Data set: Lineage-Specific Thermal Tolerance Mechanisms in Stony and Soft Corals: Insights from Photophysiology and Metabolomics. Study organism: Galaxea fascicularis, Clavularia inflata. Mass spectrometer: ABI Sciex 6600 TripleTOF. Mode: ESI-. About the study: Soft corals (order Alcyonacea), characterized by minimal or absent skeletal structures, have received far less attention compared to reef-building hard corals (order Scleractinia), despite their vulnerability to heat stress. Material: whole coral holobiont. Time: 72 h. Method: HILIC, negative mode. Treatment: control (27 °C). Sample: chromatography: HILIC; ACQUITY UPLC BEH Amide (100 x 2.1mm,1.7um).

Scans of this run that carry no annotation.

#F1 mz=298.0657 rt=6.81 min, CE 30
strong (>30%): 78.959

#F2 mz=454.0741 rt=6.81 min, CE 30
strong (>30%): 96.961

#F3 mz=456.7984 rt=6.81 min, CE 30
strong (>30%): 216.911 358.829 96.961
medium (5-30%): 336.842 238.899
weak (<5%): 265.140

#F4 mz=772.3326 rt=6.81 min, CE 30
strong (>30%): 772.337 754.328
weak (<5%): 736.325 451.211 751.907 615.304 469.231 451.250 754.393

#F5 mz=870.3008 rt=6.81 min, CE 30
strong (>30%): 772.338
weak (<5%): 754.311 870.300

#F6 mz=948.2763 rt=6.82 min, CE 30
strong (>30%): 930.233 752.617 912.231 912.282 772.347
medium (5-30%): 832.300

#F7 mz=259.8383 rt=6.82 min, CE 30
strong (>30%): 179.883
medium (5-30%): 99.927
weak (<5%): 115.919

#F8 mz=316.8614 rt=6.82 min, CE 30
strong (>30%): 216.898 218.891 96.961 218.905 272.871
medium (5-30%): 138.935 218.935 98.951 136.941 98.963

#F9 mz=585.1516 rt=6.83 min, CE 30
strong (>30%): 96.960
medium (5-30%): 487.175

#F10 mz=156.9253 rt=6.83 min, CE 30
strong (>30%): 59.013 76.970 156.927
medium (5-30%): 61.018

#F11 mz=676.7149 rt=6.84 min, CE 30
strong (>30%): 480.754 578.721 480.776 478.776
medium (5-30%): 578.753 458.788 435.804 480.794 478.750 658.258
weak (<5%): 576.739 382.803

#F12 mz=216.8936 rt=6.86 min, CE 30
strong (>30%): 96.960 59.014
medium (5-30%): 136.941 156.983
weak (<5%): 79.959 199.854 118.950 116.931

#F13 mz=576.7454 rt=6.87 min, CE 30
strong (>30%): 478.774 478.796 380.823 358.841 216.906
medium (5-30%): 456.812 216.923 336.860 380.806 194.921
weak (<5%): 456.790

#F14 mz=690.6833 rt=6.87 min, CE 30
strong (>30%): 494.743 494.761
medium (5-30%): 592.700 592.715 592.738 96.956 472.754

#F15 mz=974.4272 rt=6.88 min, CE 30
strong (>30%): 974.435
medium (5-30%): 876.581
weak (<5%): 778.630 956.430 876.680 818.340

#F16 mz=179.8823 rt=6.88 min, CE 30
strong (>30%): 135.966

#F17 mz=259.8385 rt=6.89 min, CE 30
strong (>30%): 179.886

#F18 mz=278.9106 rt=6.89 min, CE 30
strong (>30%): 260.863
medium (5-30%): 198.948
weak (<5%): 78.959 158.924

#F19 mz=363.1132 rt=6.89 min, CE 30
strong (>30%): 96.959
medium (5-30%): 265.149 265.137

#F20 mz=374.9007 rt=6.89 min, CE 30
strong (>30%): 96.959 294.851
medium (5-30%): 238.894 278.905 276.831 258.918
weak (<5%): 276.848

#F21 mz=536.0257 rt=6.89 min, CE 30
strong (>30%): 260.873 323.042
medium (5-30%): 438.061 238.885

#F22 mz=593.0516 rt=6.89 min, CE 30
strong (>30%): 495.085 346.070
medium (5-30%): 314.097 380.062 348.082 296.082
weak (<5%): 328.054 239.060 380.046 102.003

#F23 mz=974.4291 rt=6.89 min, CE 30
strong (>30%): 974.427 974.378 974.455

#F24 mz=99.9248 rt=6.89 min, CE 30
strong (>30%): 99.926

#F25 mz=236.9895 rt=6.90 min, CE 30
strong (>30%): 158.959
medium (5-30%): 156.920 176.964 116.934
weak (<5%): 42.999

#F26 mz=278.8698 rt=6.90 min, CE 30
strong (>30%): 260.860
medium (5-30%): 198.954
weak (<5%): 78.958 260.056 116.931

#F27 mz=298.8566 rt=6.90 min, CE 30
strong (>30%): 280.847
weak (<5%): 298.860 78.961 279.970 218.888

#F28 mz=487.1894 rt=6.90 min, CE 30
strong (>30%): 487.191 372.165 258.121
medium (5-30%): 113.033 131.043 144.075 96.005 355.143
weak (<5%): 339.097

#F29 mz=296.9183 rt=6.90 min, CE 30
strong (>30%): 96.960
medium (5-30%): 198.956 278.844 180.942
weak (<5%): 278.871 174.940 280.048

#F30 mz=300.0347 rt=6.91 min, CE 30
strong (>30%): 281.845
medium (5-30%): 220.880 219.900 179.992
weak (<5%): 281.870 60.017 96.956
